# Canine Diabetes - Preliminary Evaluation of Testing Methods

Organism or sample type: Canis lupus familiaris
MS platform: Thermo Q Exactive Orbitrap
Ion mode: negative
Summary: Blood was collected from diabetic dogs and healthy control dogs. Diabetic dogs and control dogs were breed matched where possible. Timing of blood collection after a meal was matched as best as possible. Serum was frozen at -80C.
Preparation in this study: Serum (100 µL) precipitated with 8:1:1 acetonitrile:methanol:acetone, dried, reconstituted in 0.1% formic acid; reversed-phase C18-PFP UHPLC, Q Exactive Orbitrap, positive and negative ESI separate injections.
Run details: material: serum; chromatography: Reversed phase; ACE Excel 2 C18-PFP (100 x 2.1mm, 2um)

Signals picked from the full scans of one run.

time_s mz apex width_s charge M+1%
571 411.239 2.1e5 2 1 25
571 385.162 5.3e5 2 1 21
571 417.158 7.6e4 4 1 22
572 275.946 1.3e5 5 1 12
572 363.018 1.0e5 4 1 19
572 676.337 4.0e5 2 1 37
572 140.986 1.4e5 104 - -
573 121.030 2.1e5 5 1 8
573 403.010 1.1e5 4 1 22
573 255.065 9.0e4 4 1 18
573 245.012 2.7e5 5 1 12
573 530.279 1.3e5 3 1 30
573 93.007 1.0e5 7 - -
573 245.139 8.9e4 2 1 15
573 159.103 8.3e4 3 1 10
574 221.028 3.3e5 4 1 11
574 212.093 1.6e5 2 1 13
575 243.124 1.7e5 2 1 12
575 221.079 1.1e5 3 1 13
575 514.284 1.7e5 3 1 31
577 409.223 1.2e5 2 1 27
577 399.194 8.3e4 2 1 22
577 512.268 7.9e4 5 - -
578 249.032 7.9e4 7 - -
578 227.002 1.2e5 5 1 10
578 343.212 1.1e5 3 1 23
579 310.931 1.3e5 73 - -
579 119.947 1.2e5 23 - -
579 171.103 9.6e4 17 - -
579 88.988 2.5e5 1 - -
579 104.954 1.9e5 72 - -
579 179.071 1.1e5 3 1 12
580 396.039 1.2e5 10 - -
581 129.976 1.4e5 25 - -
581 167.129 1.4e5 2 - -
581 170.944 8.6e4 35 - -
582 159.103 5.3e5 2 1 8
582 237.113 1.5e5 3 1 14
582 189.113 8.5e4 16 - -
582 422.139 8.4e4 2 1 25
582 146.966 8.3e4 23 - -
583 106.041 5.4e5 1 - -
583 88.988 4.0e5 1 - -
584 205.054 1.2e5 4 1 9
584 270.117 2.1e5 2 1 22
584 273.044 1.9e5 4 1 14
585 313.036 1.6e5 4 1 13
586 498.290 1.1e5 3 1 32
586 88.988 5.4e5 3 - -
587 146.939 4.2e5 140 - -
588 273.080 3.9e5 4 1 15
588 246.974 2.3e5 5 1 9
588 92.025 1.6e5 17 - -
589 512.268 1.2e5 3 1 33
589 258.916 7.8e4 104 - -
589 243.033 7.6e4 5 - -
590 122.036 1.3e5 1 - -
590 411.239 3.1e5 2 1 25
591 343.085 1.6e5 4 - -
591 197.963 9.0e4 24 - -
591 223.095 1.9e5 2 1 12
591 248.960 1.8e5 73 - -
591 307.031 1.1e5 4 1 13
593 343.212 1.6e5 2 1 20
593 475.194 1.0e5 2 1 25
593 407.207 5.3e5 2 1 24
593 247.010 2.7e5 5 1 10
593 397.179 2.1e5 2 1 23
593 214.145 3.6e5 2 1 13
594 146.923 8.2e4 38 - -
594 215.039 1.5e5 5 1 10
594 92.025 1.9e5 6 - -
594 211.098 7.8e4 2 1 11
594 297.049 1.6e5 2 1 15
594 185.072 1.4e5 2 - -
594 88.004 1.2e5 6 - -
594 151.040 1.0e5 2 - -
595 207.070 6.3e5 5 1 10
595 183.066 1.7e5 2 1 10
595 281.010 9.3e4 4 1 14
596 321.044 9.8e4 4 - -
596 213.113 5.0e5 2 1 11
596 192.928 8.4e4 42 - -
596 298.888 8.3e4 6 - -
597 213.056 8.0e4 2 1 17
597 199.008 1.1e5 3 - -
598 209.037 2.6e5 2 1 10
598 226.027 1.5e5 2 - -
598 136.052 1.3e5 7 - -
598 120.057 8.9e4 6 - -
598 305.088 1.6e5 2 1 13
598 277.024 1.3e5 2 - -
598 134.061 1.2e5 2 - -
598 178.051 4.0e5 2 - -
598 241.108 1.2e5 2 1 13
598 347.125 3.5e5 2 1 20
598 290.994 1.2e5 3 1 15
598 140.043 4.0e5 2 - -
598 239.090 2.0e5 2 1 12
598 301.062 1.0e5 2 1 18
